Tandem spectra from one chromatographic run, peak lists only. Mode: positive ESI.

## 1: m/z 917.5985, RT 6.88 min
top (over 50%): 480.305 438.296
high (15 to 50%): 339.282 481.307 462.294 482.262 440.296
mid (4 to 15%): 340.284 439.296 284.287 463.298 482.357 482.312 104.090 554.367 460.272 337.262 459.262
low (up to 4%): 519.325 341.293 502.296 435.760 364.247 483.256 590.193 523.334 308.285 342.287

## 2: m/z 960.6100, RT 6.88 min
top (over 50%): 480.306
high (15 to 50%): 339.281 522.352 481.305 524.270 462.294 340.286 482.360 184.061
mid (4 to 15%): 438.293 525.271 523.356 502.286 419.248 463.301 503.286 496.361 524.360 216.053 482.303 544.331 497.335 369.294 485.262 518.319 663.335 482.261 199.044

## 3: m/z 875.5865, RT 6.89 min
top (over 50%): 438.294
high (15 to 50%): 439.297 266.278
mid (4 to 15%): 440.310 420.284 284.289 504.336 421.291 395.250 268.281 364.260
low (up to 4%): 267.280 285.286 482.254 544.335 397.260 445.261

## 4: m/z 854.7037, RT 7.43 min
top (over 50%): 184.062
high (15 to 50%): 575.491 185.061 854.698
mid (4 to 15%): 546.352 487.284 185.099 134.990 455.787 356.179 283.010 258.142 300.007 339.210 214.062 806.548 336.160 105.090 142.991 384.257 104.088 337.305 728.056 562.335 578.505 531.364 542.234 385.892

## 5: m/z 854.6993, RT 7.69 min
top (over 50%): 184.061
high (15 to 50%): 854.692
mid (4 to 15%): 532.368 185.067 703.223 346.047 560.927 790.108 196.854 366.141 381.247 185.113 313.956 810.652 417.928 471.276 285.125 473.327 578.516 128.960 385.174 497.317 823.106 81.998 184.905 501.337 558.303 736.206

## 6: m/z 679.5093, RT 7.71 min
top (over 50%): 351.246
high (15 to 50%): 194.100 184.062 532.355 536.298
mid (4 to 15%): 514.324 432.318 352.243 177.974 185.073 123.024 133.911 215.138 482.131 475.241 496.378 279.032 338.102 592.257 293.981 318.247 352.307 282.275 298.920 362.783 419.156 353.268 122.043

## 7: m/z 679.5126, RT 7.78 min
top (over 50%): 351.246
high (15 to 50%): 352.246 184.061
mid (4 to 15%): 215.127 185.064 191.018
low (up to 4%): 473.283 234.106 180.233 500.327 131.053 350.350 95.016 194.102 176.049 204.073 297.122 369.344 105.094 306.258 536.325

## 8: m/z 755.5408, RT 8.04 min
top (over 50%): 401.262 184.062
high (15 to 50%): 377.262 402.266
mid (4 to 15%): 378.269 389.300 361.269 403.268 379.269 124.985 287.244 380.275 348.280
low (up to 4%): 337.268 401.153 403.315 395.219 666.474 405.937 330.271

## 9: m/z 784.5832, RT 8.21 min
top (over 50%): 184.063
mid (4 to 15%): 784.577 403.281 124.984 725.557 782.575 603.536 86.079 666.481 185.062
low (up to 4%): 404.282 337.264 599.513 597.491 726.563 104.091 542.531 401.257 723.493

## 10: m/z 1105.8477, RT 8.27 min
top (over 50%): 725.555 726.559
mid (4 to 15%): 727.556 106.101 403.272 666.491 190.016 353.259 146.998 342.764 345.330 430.200 655.845 697.520 336.087 216.909 334.831 754.532 405.288 565.512 853.430 907.730 391.013 551.349 725.721 532.428 618.812 685.403

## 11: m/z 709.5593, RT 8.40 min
top (over 50%): 353.260 379.278
high (15 to 50%): 184.062 354.265 380.281
mid (4 to 15%): 381.280 355.267 350.212
low (up to 4%): 186.064 382.288 706.583

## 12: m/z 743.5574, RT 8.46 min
top (over 50%): 184.062 743.557
high (15 to 50%): 605.548 603.530 559.465
mid (4 to 15%): 384.189 379.277 97.083 606.545 683.466 339.273 385.195 146.967 537.487 380.281 263.228 483.328 337.095 538.532 605.660 226.946 385.224 604.533 97.044 343.187 377.186 86.090 92.873

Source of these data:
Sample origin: Homo sapiens
Mass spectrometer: maXis
Study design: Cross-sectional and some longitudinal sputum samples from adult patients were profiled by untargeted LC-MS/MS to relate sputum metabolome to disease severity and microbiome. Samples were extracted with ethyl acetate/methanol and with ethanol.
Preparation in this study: Sputum thawed, extracted with ethyl acetate/methanol or ethanol, diluted in methanol with ampicillin standard; UPLC Kinetex C18 column, 0.1% formic acid water/acetonitrile gradient, Bruker maXis impact qTOF.
This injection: material: sputum; method: C18 reversed-phase, positive ESI, maXis qTOF
Data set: Cross Sectional CF Sputum Samples
Accession: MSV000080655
